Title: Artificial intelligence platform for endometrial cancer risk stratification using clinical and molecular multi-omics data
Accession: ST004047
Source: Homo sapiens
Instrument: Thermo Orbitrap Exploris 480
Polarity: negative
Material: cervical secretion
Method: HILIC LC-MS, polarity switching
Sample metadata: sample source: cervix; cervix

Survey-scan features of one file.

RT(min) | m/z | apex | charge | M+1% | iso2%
4.71 | 282.085 | 1.3e6 | 1 | 10 | -
4.71 | 215.033 | 5.0e5 | 1 | 9 | 34
4.71 | 258.075 | 4.4e5 | - | - | -
4.71 | 243.160 | 2.5e5 | - | - | -
4.71 | 235.182 | 2.3e5 | - | - | -
4.71 | 282.252 | 2.1e5 | - | - | -
4.71 | 146.046 | 2.1e5 | - | - | -
4.71 | 278.115 | 1.9e5 | - | - | -
4.71 | 228.065 | 1.8e5 | - | - | -
4.71 | 157.062 | 1.3e5 | - | - | -
4.72 | 231.942 | 1.5e5 | - | - | -
4.73 | 222.099 | 7.7e5 | - | - | -
4.73 | 221.093 | 2.7e5 | - | - | -
4.73 | 283.164 | 1.8e5 | - | - | -
4.74 | 212.091 | 1.2e6 | 1 | 8 | -
4.74 | 116.929 | 9.2e5 | - | - | -
4.74 | 206.155 | 5.9e5 | - | - | -
4.74 | 215.065 | 1.5e5 | - | - | -
4.75 | 75.009 | 1.8e6 | - | - | -
4.75 | 172.958 | 2.5e5 | - | - | -
4.75 | 152.996 | 1.8e5 | - | - | -
4.75 | 143.072 | 1.6e5 | - | - | -
4.75 | 154.948 | 1.4e5 | - | - | -
4.75 | 269.249 | 1.2e5 | - | - | -
4.76 | 101.024 | 1.3e6 | - | - | -
4.76 | 74.025 | 6.5e5 | - | - | -
4.76 | 245.039 | 1.4e5 | - | - | -
4.78 | 115.004 | 3.2e5 | - | - | -
4.79 | 160.062 | 1.3e6 | 1 | 7 | -
4.79 | 218.104 | 1.1e6 | 1 | 10 | -
4.84 | 85.030 | 3.3e5 | - | - | -
4.84 | 112.015 | 2.6e5 | - | - | -
4.84 | 173.093 | 1.6e5 | - | - | -
4.84 | 383.994 | 1.4e5 | - | - | -
4.85 | 96.020 | 9.7e5 | - | - | -
4.85 | 217.120 | 9.7e5 | 1 | 9 | -
4.85 | 165.006 | 6.3e5 | - | - | -
4.85 | 417.100 | 5.5e5 | 1 | 17 | -
4.85 | 183.029 | 3.8e5 | - | - | -
4.85 | 267.010 | 2.6e5 | - | - | -
4.85 | 204.014 | 2.6e5 | - | - | -
4.85 | 450.023 | 1.8e5 | - | - | -
4.85 | 403.027 | 1.6e5 | - | - | -
4.85 | 469.057 | 1.5e5 | - | - | -
4.85 | 368.020 | 1.4e5 | - | - | -
4.87 | 102.020 | 5.6e5 | - | - | -
4.87 | 387.053 | 4.3e5 | 1 | 15 | -
4.87 | 573.290 | 4.3e5 | 1 | 32 | -
4.88 | 158.082 | 2.2e5 | - | - | -
4.88 | 465.997 | 2.0e5 | - | - | -
4.88 | 88.004 | 1.9e5 | - | - | -
4.88 | 481.971 | 1.1e5 | - | - | -
4.89 | 74.025 | 6.4e5 | - | - | -
4.89 | 128.072 | 1.4e5 | - | - | -
4.90 | 146.046 | 5.1e5 | - | - | -
4.90 | 850.843 | 4.2e5 | 1 | 26 | -
4.90 | 111.031 | 2.9e5 | - | - | -
4.91 | 212.090 | 4.3e5 | - | - | -
4.91 | 390.081 | 3.0e5 | - | - | -
4.92 | 90.028 | 6.3e5 | - | - | -
4.92 | 73.030 | 4.7e5 | - | - | -
4.92 | 115.004 | 4.3e5 | - | - | -
4.92 | 179.997 | 3.7e5 | - | - | -
4.93 | 226.039 | 2.4e5 | - | - | -
4.93 | 166.018 | 1.8e5 | - | - | -
4.93 | 658.357 | 1.2e5 | - | - | -
4.94 | 131.091 | 3.9e5 | - | - | -
4.94 | 154.037 | 2.5e5 | - | - | -
4.94 | 823.824 | 1.5e5 | - | - | -
4.94 | 328.984 | 1.4e5 | - | - | -
4.94 | 176.057 | 1.2e5 | - | - | -
4.95 | 102.020 | 1.3e6 | 1 | 4 | -
4.95 | 74.025 | 8.1e5 | - | - | -
4.95 | 221.067 | 4.1e5 | - | - | -
4.95 | 151.007 | 1.8e5 | - | - | -
4.95 | 138.042 | 1.4e5 | - | - | -
4.95 | 410.988 | 1.1e5 | - | - | -
4.97 | 128.035 | 4.9e5 | - | - | -
4.97 | 142.051 | 1.7e5 | - | - | -
4.97 | 787.847 | 1.5e5 | - | - | -
4.97 | 485.003 | 1.2e5 | - | - | -
4.97 | 320.997 | 1.2e5 | - | - | -
4.97 | 129.019 | 1.1e5 | - | - | -
4.98 | 156.991 | 9.2e5 | - | - | -
4.98 | 181.048 | 3.0e5 | - | - | -
4.98 | 172.062 | 1.2e5 | - | - | -
4.99 | 144.067 | 2.1e5 | - | - | -
5.00 | 226.083 | 3.5e5 | - | - | -
5.00 | 223.020 | 1.8e5 | - | - | -
5.00 | 462.236 | 1.5e5 | - | - | -
5.01 | 305.023 | 3.4e5 | - | - | -
5.02 | 244.130 | 5.1e5 | 1 | 11 | -
5.02 | 222.135 | 2.3e5 | - | - | -
5.02 | 222.098 | 1.9e5 | - | - | -
5.02 | 130.051 | 1.8e5 | - | - | -
5.02 | 376.074 | 1.8e5 | - | - | -
5.02 | 156.053 | 1.7e5 | - | - | -
5.02 | 116.973 | 1.2e5 | - | - | -
5.03 | 128.035 | 4.9e5 | - | - | -
5.03 | 82.030 | 1.9e5 | - | - | -
